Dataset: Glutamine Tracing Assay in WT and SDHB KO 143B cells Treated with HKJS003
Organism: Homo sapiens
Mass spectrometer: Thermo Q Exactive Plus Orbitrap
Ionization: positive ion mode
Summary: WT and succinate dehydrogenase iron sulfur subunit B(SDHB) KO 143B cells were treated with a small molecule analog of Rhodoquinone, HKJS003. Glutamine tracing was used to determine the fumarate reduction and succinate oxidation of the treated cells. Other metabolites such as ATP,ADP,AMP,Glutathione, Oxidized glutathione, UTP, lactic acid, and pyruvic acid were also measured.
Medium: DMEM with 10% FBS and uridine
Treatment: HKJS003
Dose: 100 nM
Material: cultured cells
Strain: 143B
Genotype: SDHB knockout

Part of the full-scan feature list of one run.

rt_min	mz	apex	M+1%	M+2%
11.03	188.116	4.1e4	-	-
11.03	626.905	4.0e4	-	-
11.03	113.060	4.0e4	-	-
11.03	213.094	3.8e4	-	-
11.03	375.224	3.7e4	-	-
11.03	536.374	3.4e4	-	-
11.03	289.981	3.0e4	-	-
11.03	183.102	3.0e4	-	-
11.03	216.160	2.6e4	-	-
11.06	96.081	4.2e5	-	-
11.06	340.019	3.6e4	-	-
11.06	208.133	3.0e4	-	-
11.06	297.057	2.6e4	-	-
11.08	133.099	8.1e4	-	-
11.11	383.218	3.8e4	-	-
11.11	846.948	3.7e4	-	-
11.11	165.102	3.0e4	-	-
11.13	322.993	4.0e5	-	-
11.13	119.090	3.6e5	-	-
11.13	341.003	2.1e5	-	-
11.13	384.967	1.9e5	-	-
11.13	386.061	1.1e5	-	-
11.13	440.963	7.6e4	-	-
11.13	460.950	4.1e4	-	-
11.13	279.101	3.3e4	-	-
11.13	172.147	2.8e4	-	-
11.15	362.985	4.0e5	-	-
11.15	346.077	1.3e5	-	-
11.15	400.970	1.1e5	-	-
11.15	702.982	5.5e4	-	-
11.15	724.962	4.9e4	-	-
11.15	680.999	4.4e4	-	-
11.15	382.959	4.2e4	-	-
11.15	89.073	3.6e4	-	-
11.15	760.222	2.6e4	-	-
11.18	158.097	2.4e5	-	-
11.18	340.063	1.7e5	-	-
11.18	147.079	4.0e4	-	-
11.18	400.244	2.6e4	-	-
11.18	121.102	2.6e4	-	-
11.20	74.061	5.2e5	-	-
11.20	505.961	4.5e4	-	-
11.20	606.085	4.3e4	-	-
11.20	126.078	4.1e4	-	-
11.20	570.458	3.7e4	-	-
11.20	201.160	2.7e4	-	-
11.20	84.064	2.6e4	-	-
11.23	483.992	2.1e5	-	-
11.23	406.949	7.4e4	-	-
11.23	446.028	5.0e4	-	-
11.23	182.081	4.3e4	-	-
11.23	447.023	3.4e4	-	-
11.23	607.083	3.1e4	-	-
11.23	246.152	2.9e4	-	-
11.25	484.989	5.7e5	12	-
11.25	345.080	2.1e5	-	-
11.25	400.941	4.8e4	-	-
11.25	163.123	3.3e4	-	-
11.25	113.048	3.1e4	-	-
11.25	333.300	3.0e4	-	-
11.25	220.170	2.9e4	-	-
11.25	204.087	2.7e4	-	-
11.28	106.053	4.7e4	-	-
11.28	507.960	4.4e4	-	-
11.28	530.049	3.3e4	-	-
11.28	167.093	3.0e4	-	-
11.28	131.156	2.9e4	-	-
11.30	506.972	6.6e4	-	-
11.30	422.952	4.3e4	-	-
11.30	358.234	3.6e4	-	-
11.30	552.017	3.2e4	-	-
11.30	610.185	3.1e4	-	-
11.30	169.097	2.7e4	-	-
11.30	289.274	2.6e4	-	-
11.32	759.222	4.0e4	-	-
11.32	495.076	4.0e4	-	-
11.32	141.091	3.7e4	-	-
11.32	244.191	3.3e4	-	-
11.32	152.082	2.9e4	-	-
11.32	376.049	2.8e4	-	-
11.32	196.133	2.6e4	-	-
11.35	177.087	2.2e5	-	-
11.35	134.094	4.0e4	-	-
11.35	306.094	3.5e4	-	-
11.35	220.133	3.2e4	-	-
11.35	392.996	3.1e4	-	-
11.35	531.408	2.5e4	-	-
11.37	91.055	6.3e4	-	-
11.37	94.046	5.5e4	-	-
11.37	758.222	4.6e4	-	-
11.37	130.164	4.3e4	-	-
11.37	147.078	4.2e4	-	-
11.37	341.060	3.7e4	-	-
11.37	117.068	3.6e4	-	-
11.37	132.077	3.2e4	-	-
11.37	205.086	2.9e4	-	-
11.37	161.096	2.9e4	-	-
11.37	210.113	2.9e4	-	-
11.40	70.066	3.1e5	9	-
11.40	155.079	6.6e4	-	-
11.40	177.061	5.5e4	-	-
11.40	233.655	5.3e4	-	-
11.40	186.124	4.0e4	-	-
11.40	156.133	3.3e4	-	-
11.40	127.123	3.3e4	-	-
11.40	206.191	3.2e4	-	-
11.40	89.068	2.8e4	-	-
11.40	218.984	2.6e4	-	-
11.42	96.081	4.6e5	-	-
11.42	167.118	3.2e4	-	-
11.42	101.060	3.1e4	-	-
11.42	191.139	2.7e4	-	-
11.45	157.097	4.1e4	-	-
11.45	214.180	2.6e4	-	-
11.47	192.175	3.5e4	-	-
11.47	132.166	2.7e4	-	-
11.49	130.164	3.8e4	-	-
11.49	216.160	3.1e4	-	-
11.49	174.113	2.9e4	-	-
11.49	206.154	2.9e4	-	-
11.49	383.014	2.6e4	-	-
11.52	143.082	4.5e4	-	-
11.52	362.045	3.7e4	-	-
11.52	536.374	2.8e4	-	-
11.54	424.102	1.1e5	-	-
11.54	72.045	3.1e4	-	-
11.54	347.076	2.9e4	-	-
11.54	135.081	2.7e4	-	-
11.57	425.990	3.1e4	-	-
11.57	214.647	3.0e4	-	-
11.59	446.084	3.9e4	-	-
11.59	368.059	3.0e4	-	-
11.59	110.097	2.8e4	-	-
11.59	129.055	2.8e4	-	-
11.61	336.087	5.7e4	-	-
11.61	234.185	3.7e4	-	-
11.61	205.004	3.7e4	-	-
11.61	149.060	3.4e4	-	-
11.61	111.044	3.1e4	-	-
11.61	187.181	2.9e4	-	-
11.61	412.017	2.8e4	-	-
11.61	138.103	2.7e4	-	-
11.64	394.017	1.3e5	-	-
11.64	374.030	7.6e4	-	-
11.64	431.006	4.5e4	-	-
11.64	188.129	3.4e4	-	-
11.64	160.133	2.8e4	-	-
11.66	118.090	4.8e4	-	-
11.66	367.062	4.2e4	-	-
11.66	344.072	3.3e4	-	-
11.66	139.053	3.3e4	-	-
11.66	244.191	3.0e4	-	-
11.66	167.082	2.6e4	-	-
11.69	96.081	4.2e5	-	-
11.69	378.049	4.2e5	-	-
11.69	185.129	2.1e5	-	-
11.69	373.032	1.2e5	-	-
11.69	400.031	9.5e4	-	-
11.69	189.135	8.4e4	-	-
11.69	237.955	6.7e4	-	-
11.69	380.045	6.0e4	-	-
11.69	421.016	4.0e4	-	-
11.69	375.046	3.8e4	-	-
11.69	251.185	3.0e4	-	-
11.69	237.185	2.8e4	-	-
11.71	372.035	5.7e5	-	-
11.71	409.024	1.8e5	-	-
11.71	399.034	1.4e5	-	-
11.71	131.086	9.5e4	-	-
11.71	75.103	3.8e4	-	-
11.71	285.200	2.9e4	-	-
11.71	406.003	2.9e4	-	-
11.71	123.117	2.7e4	-	-
11.71	198.113	2.6e4	-	-
11.74	379.047	1.1e5	-	-
11.74	183.110	4.6e4	-	-
11.74	440.996	4.5e4	-	-
11.74	352.999	4.3e4	-	-
11.74	188.176	3.4e4	-	-
11.74	435.980	3.2e4	-	-
11.76	112.051	3.7e4	-	-
11.76	432.004	3.4e4	-	-
11.76	395.015	3.0e4	-	-
11.76	152.082	2.6e4	-	-
11.78	132.077	5.3e4	-	-
11.78	411.020	4.9e4	-	-
11.78	168.102	3.6e4	-	-
11.78	570.458	3.0e4	-	-
11.78	258.939	2.5e4	-	-
11.81	404.008	1.5e5	-	-
11.81	357.250	1.0e5	-	-
11.81	200.128	3.2e4	-	-
11.81	309.095	2.8e4	-	-
11.83	422.036	8.5e4	-	-
11.83	107.086	2.9e4	-	-
11.86	405.010	2.4e5	-	-
11.86	598.069	1.9e5	18	-
11.86	410.021	1.3e5	-	-
11.86	626.100	8.5e4	-	-
11.86	177.102	5.4e4	-	-
11.86	221.017	3.3e4	-	-
11.86	159.100	2.9e4	-	-
11.88	603.025	1.2e5	-	-
11.88	625.007	5.8e4	-	-
11.88	581.042	4.3e4	-	-
11.88	212.085	3.1e4	-	-
11.88	244.033	3.0e4	-	-
11.88	155.107	2.9e4	-	-
11.88	197.154	2.7e4	-	-
11.90	523.998	1.6e5	-	-
11.90	526.989	8.3e4	-	-
11.93	137.071	3.1e5	-	-
11.93	524.995	7.6e4	-	-
11.93	527.987	4.9e4	-	-
11.93	186.113	4.2e4	-	-
11.93	213.639	3.9e4	-	-
11.93	201.160	2.5e4	-	-
11.95	186.912	3.0e4	-	-
11.98	300.892	5.0e4	-	-
11.98	300.984	4.0e4	-	-
11.98	182.118	3.1e4	-	-
12.00	91.055	5.6e4	-	-
12.00	281.939	3.2e4	-	-
12.00	257.153	2.9e4	-	-
12.03	118.091	5.2e4	-	-
12.03	120.973	4.0e4	-	-
12.03	88.079	3.8e4	-	-
12.03	130.164	3.8e4	-	-
12.03	242.999	3.1e4	-	-
12.03	255.232	3.0e4	-	-
12.03	205.086	2.9e4	-	-
12.03	610.185	2.8e4	-	-
12.03	116.053	2.7e4	-	-
12.03	88.058	2.6e4	-	-
12.03	152.082	2.6e4	-	-
12.03	406.949	2.6e4	-	-
12.05	146.165	4.6e5	-	-
12.05	243.158	8.4e4	-	-
12.05	74.105	3.9e4	-	-
12.07	262.907	9.4e4	-	-
12.07	223.955	5.8e4	-	-
12.07	303.921	3.3e4	-	-
12.07	222.921	3.3e4	-	-
12.07	216.160	3.0e4	-	-
12.10	128.954	2.5e5	-	-
12.10	203.007	2.2e5	15	-
12.10	164.930	1.8e5	-	-
12.10	201.973	8.6e4	-	-
12.10	144.928	6.8e4	-	-
12.10	242.907	4.6e4	-	-
12.10	126.078	4.6e4	-	-
12.10	280.984	4.0e4	-	-
12.10	238.952	2.9e4	-	-
12.12	118.082	7.1e4	-	-
12.12	130.154	4.0e4	-	-
12.12	121.101	3.0e4	-	-
12.12	186.944	3.0e4	-	-
12.15	509.196	3.4e4	-	-
12.15	206.191	3.4e4	-	-
12.15	141.091	3.2e4	-	-
12.17	487.214	1.0e5	-	-
12.17	180.904	4.7e4	-	-
12.17	232.170	3.7e4	-	-
12.17	87.100	3.7e4	-	-
12.17	154.098	3.1e4	-	-
12.17	237.185	3.0e4	-	-
12.19	325.161	5.9e4	-	-
12.19	91.055	5.6e4	-	-
12.19	118.083	5.0e4	-	-
12.19	172.097	5.0e4	-	-
12.19	158.922	4.2e4	-	-
12.19	84.064	3.6e4	-	-
12.19	206.154	2.9e4	-	-
12.19	157.994	2.9e4	-	-
12.19	278.881	2.7e4	-	-
12.22	129.102	3.0e5	-	-
12.22	160.076	2.3e5	13	-
12.22	355.155	9.2e4	-	-
12.22	180.102	4.4e4	-	-
12.22	160.153	3.8e4	-	-
12.22	240.143	3.1e4	-	-
12.22	165.102	2.8e4	-	-
12.24	147.106	8.1e4	-	-
12.24	160.984	3.9e4	-	-
12.24	163.075	3.8e4	-	-
12.24	387.018	3.6e4	-	-
12.24	117.068	3.1e4	-	-
12.24	143.118	3.0e4	-	-
12.24	184.133	3.0e4	-	-
12.24	180.138	2.8e4	-	-
12.27	230.175	4.1e4	-	-
12.27	74.118	4.1e4	-	-
12.27	183.102	3.8e4	-	-
12.27	200.013	3.6e4	-	-
12.27	129.055	3.3e4	-	-
12.27	163.123	3.0e4	-	-
12.29	275.208	1.1e5	-	-
12.29	165.071	4.4e4	-	-
12.29	245.057	4.1e4	-	-
12.29	158.081	3.8e4	-	-
12.29	234.185	3.0e4	-	-
12.29	197.154	2.9e4	-	-
12.29	187.181	2.7e4	-	-
12.32	209.075	9.9e4	-	-
12.32	130.081	9.3e4	-	-
12.32	250.051	8.8e4	-	-
12.32	311.036	8.1e4	-	-
12.32	337.170	6.3e4	-	-
12.32	189.135	5.5e4	-	-
12.32	176.069	4.0e4	-	-
12.32	145.097	3.9e4	-	-
12.32	259.190	3.8e4	-	-
12.32	75.064	2.9e4	-	-
12.34	315.188	1.0e5	-	-
12.34	251.135	8.6e4	-	-
12.34	365.036	4.4e4	-	-
12.34	249.067	4.2e4	-	-
12.34	85.065	4.1e4	-	-
12.34	147.056	3.7e4	-	-
12.36	191.077	5.3e5	9	-
12.36	210.109	1.1e5	-	-
12.36	289.054	1.0e5	-	-
12.36	231.069	7.3e4	-	-
12.36	267.059	7.3e4	-	-
12.36	349.138	5.8e4	-	-
12.36	435.147	5.7e4	-	-
12.36	157.097	4.2e4	-	-
12.36	97.085	4.1e4	-	-
12.36	152.100	3.8e4	-	-
12.36	301.009	3.5e4	-	-
12.36	446.998	3.2e4	-	-
12.36	175.090	2.9e4	-	-
12.39	225.173	9.4e4	-	-
12.39	244.059	8.7e4	-	-
12.39	359.164	6.0e4	-	-
12.39	91.054	5.9e4	-	-
12.39	105.063	5.6e4	-	-
12.39	173.129	5.5e4	-	-
12.39	269.248	3.9e4	-	-
12.39	159.100	3.3e4	-	-
12.41	85.085	3.0e5	-	-
12.41	251.160	2.2e5	-	-
12.41	293.218	1.2e5	-	-
12.41	203.223	1.1e5	-	-
12.41	413.164	9.3e4	-	-
12.41	113.060	5.9e4	-	-
12.41	509.091	4.8e4	-	-
12.41	207.051	4.1e4	-	-
12.41	202.144	3.9e4	-	-
12.44	130.106	6.7e4	-	-
12.44	147.078	5.6e4	-	-
12.44	87.045	4.6e4	-	-
12.44	107.071	3.9e4	-	-
12.44	147.101	3.8e4	-	-
12.46	308.218	6.1e4	-	-
12.46	160.133	5.0e4	-	-
12.46	208.133	4.7e4	-	-
12.46	436.342	4.5e4	-	-
12.46	382.015	4.0e4	-	-
12.46	211.133	3.4e4	-	-
12.46	169.170	3.1e4	-	-
12.48	218.186	3.1e5	-	-
12.48	468.183	9.9e4	-	-
12.48	216.632	8.1e4	-	-
12.48	227.164	4.9e4	-	-
12.48	166.123	4.8e4	-	-
12.48	213.094	4.1e4	-	-
12.48	200.128	3.7e4	-	-
12.51	104.107	3.0e5	-	-
12.51	304.066	1.5e5	-	-
12.51	327.094	1.2e5	-	-
12.51	137.020	1.0e5	-	-
12.51	137.090	1.0e5	-	-
12.51	303.214	7.7e4	-	-
12.51	186.124	6.3e4	-	-
12.51	106.029	5.6e4	-	-
12.51	97.992	5.3e4	-	-
12.51	168.138	4.6e4	-	-
12.51	116.053	4.2e4	-	-
12.51	247.179	4.1e4	-	-
12.51	141.091	4.0e4	-	-
12.51	432.257	3.8e4	-	-
12.51	194.045	3.3e4	-	-
12.51	200.165	3.3e4	-	-
12.51	111.075	2.9e4	-	-
12.53	367.135	3.4e5	17	-
12.53	366.041	1.7e5	-	-
12.53	360.033	1.4e5	-	-
12.53	332.111	7.8e4	-	-
12.53	148.097	6.4e4	-	-
12.53	328.091	6.4e4	-	-
12.53	276.071	6.3e4	-	-
12.53	349.076	5.9e4	-	-
12.53	464.018	5.5e4	-	-
12.53	114.055	4.2e4	-	-
12.53	388.022	4.0e4	-	-
12.56	137.064	3.8e5	-	-
12.56	137.050	1.4e5	-	-
12.56	137.124	1.0e5	-	-
12.56	180.102	5.2e4	-	-
